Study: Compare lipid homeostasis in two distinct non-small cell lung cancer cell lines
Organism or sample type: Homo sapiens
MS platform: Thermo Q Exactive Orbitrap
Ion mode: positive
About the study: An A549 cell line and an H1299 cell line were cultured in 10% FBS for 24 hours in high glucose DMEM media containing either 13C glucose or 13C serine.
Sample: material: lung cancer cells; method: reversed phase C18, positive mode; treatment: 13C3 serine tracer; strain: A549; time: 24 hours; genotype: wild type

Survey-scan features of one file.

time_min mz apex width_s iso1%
12.65 360.3618 3.0e5 21 -
12.65 498.3842 2.7e5 12 -
12.65 411.3460 2.3e5 7 -
12.67 607.3900 2.8e6 6 44
12.67 816.5870 2.7e6 7 44
12.67 790.5105 2.6e6 5 54
12.67 1526.0914 2.6e6 4 104
12.67 735.6599 2.3e6 7 51
12.67 392.2917 2.0e6 6 -
12.67 313.2731 1.9e6 7 16
12.67 473.3982 1.4e6 6 28
12.67 767.4387 1.3e6 6 53
12.67 361.2729 1.3e6 6 32
12.67 701.4077 1.0e6 6 44
12.67 1548.0647 9.7e5 4 94
12.67 696.6499 8.1e5 8 -
12.67 502.2921 7.9e5 7 -
12.67 327.0777 7.5e5 5 -
12.67 495.2655 7.4e5 3 -
12.67 1342.9267 7.2e5 4 123
12.67 904.8247 4.5e5 12 -
12.67 1348.8861 4.4e5 3 -
12.67 439.2025 4.4e5 4 -
12.67 349.2582 3.2e5 7 -
12.67 783.7254 3.0e5 15 -
12.67 731.4938 3.0e5 4 -
12.67 227.2259 2.4e5 3 -
12.68 820.5831 2.3e6 6 -
12.68 563.4637 2.3e6 5 38
12.68 558.5085 1.8e6 5 47
12.68 680.4791 1.6e6 7 50
12.68 681.6499 1.3e6 28 -
12.68 910.6301 1.3e6 7 63
12.68 721.5062 1.2e6 6 -
12.68 283.0475 1.1e6 117 -
12.68 285.2419 9.2e5 6 -
12.68 383.1399 5.2e5 3 -
12.68 641.4800 4.3e5 4 -
12.68 433.2979 4.1e5 12 -
12.68 927.8166 4.1e5 17 -
